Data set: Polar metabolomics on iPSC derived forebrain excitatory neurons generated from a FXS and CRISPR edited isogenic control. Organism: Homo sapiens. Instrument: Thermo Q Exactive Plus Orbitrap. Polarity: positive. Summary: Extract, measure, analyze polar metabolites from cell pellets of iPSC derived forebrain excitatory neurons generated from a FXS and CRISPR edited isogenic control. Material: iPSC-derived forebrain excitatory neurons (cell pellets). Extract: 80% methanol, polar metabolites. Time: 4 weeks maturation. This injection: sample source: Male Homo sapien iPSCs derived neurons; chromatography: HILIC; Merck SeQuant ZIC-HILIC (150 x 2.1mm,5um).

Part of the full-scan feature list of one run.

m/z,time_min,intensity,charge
149.082,15.61,2.5e4,-
120.056,15.61,2.4e4,-
140.069,15.61,1.9e4,-
137.107,15.61,1.9e4,-
130.032,15.61,1.9e4,-
124.938,15.61,1.6e4,-
354.035,15.64,2.1e4,-
226.936,15.64,1.9e4,-
165.070,15.64,1.8e4,-
88.073,15.66,2.5e4,-
118.082,15.69,5.8e4,-
140.986,15.69,2.8e4,-
227.102,15.69,2.6e4,-
139.075,15.69,2.4e4,-
118.099,15.69,2.3e4,-
118.074,15.69,2.3e4,-
97.065,15.69,2.3e4,-
260.880,15.69,2.0e4,-
275.091,15.69,1.9e4,-
153.066,15.69,1.7e4,-
358.233,15.71,3.0e4,-
70.066,15.73,2.7e5,1
237.196,15.73,2.5e4,-
118.076,15.73,1.7e4,-
302.932,15.73,1.6e4,-
97.992,15.78,3.6e5,-
118.091,15.78,5.5e4,-
260.997,15.78,2.6e4,-
85.051,15.78,2.4e4,-
234.918,15.78,1.8e4,-
183.102,15.81,2.1e4,-
125.096,15.81,1.9e4,-
276.188,15.81,1.8e4,-
95.061,15.83,3.7e5,-
229.235,15.83,2.6e4,-
164.115,15.83,2.3e4,-
201.123,15.83,1.9e4,-
297.242,15.83,1.9e4,-
192.175,15.83,1.6e4,-
139.021,15.83,1.5e4,-
203.184,15.85,2.4e4,-
283.165,15.85,2.2e4,-
113.035,15.85,1.6e4,-
103.131,15.85,1.6e4,-
252.159,15.88,2.0e4,-
275.175,15.88,2.0e4,-
185.128,15.88,2.0e4,-
138.102,15.88,1.9e4,-
242.907,15.88,1.9e4,-
115.054,15.88,1.8e4,-
123.058,15.88,1.6e4,-
103.055,15.90,2.1e4,-
167.081,15.90,2.1e4,-
199.170,15.90,1.9e4,-
260.912,15.93,2.0e4,-
228.149,15.93,1.8e4,-
238.943,15.95,1.9e4,-
122.060,15.95,1.5e4,-
128.954,15.98,3.3e5,-
173.128,15.98,2.5e4,-
153.066,15.98,2.0e4,-
96.056,15.98,2.0e4,-
187.144,15.98,1.9e4,-
183.113,15.98,1.9e4,-
235.180,15.98,1.9e4,-
70.066,16.00,2.4e5,-
130.032,16.00,2.3e4,-
113.060,16.00,2.0e4,-
155.107,16.02,2.4e4,-
188.107,16.02,2.3e4,-
251.070,16.02,2.2e4,-
106.052,16.02,2.0e4,-
167.089,16.02,2.0e4,-
389.345,16.02,1.9e4,-
186.149,16.02,1.9e4,-
126.128,16.02,1.8e4,-
121.084,16.02,1.5e4,-
120.091,16.05,4.1e4,-
175.131,16.05,2.4e4,-
285.181,16.05,2.2e4,-
297.916,16.07,2.0e4,-
230.175,16.07,1.6e4,-
162.112,16.10,2.6e4,-
275.091,16.10,2.6e4,-
140.971,16.10,2.0e4,-
212.081,16.10,1.9e4,-
196.170,16.10,1.8e4,-
94.045,16.10,1.6e4,-
216.123,16.10,1.6e4,-
132.102,16.12,4.1e5,-
70.066,16.12,3.0e5,-
126.103,16.12,2.4e4,-
146.165,16.12,1.9e4,-
220.169,16.12,1.8e4,-
205.004,16.15,2.6e4,-
223.119,16.15,2.3e4,-
136.112,16.15,2.2e4,-
112.059,16.15,2.0e4,-
177.127,16.17,1.9e4,-
135.076,16.17,1.8e4,-
147.068,16.19,1.7e4,-
184.133,16.22,2.7e4,-
291.068,16.24,2.0e4,-
303.921,16.27,2.1e4,-
276.975,16.29,2.6e4,-
164.120,16.29,2.2e4,-
184.169,16.29,1.6e4,-
201.123,16.31,2.0e4,-
199.170,16.31,1.9e4,-
140.070,16.34,1.9e4,-
149.082,16.36,1.8e4,-
159.076,16.36,1.7e4,-
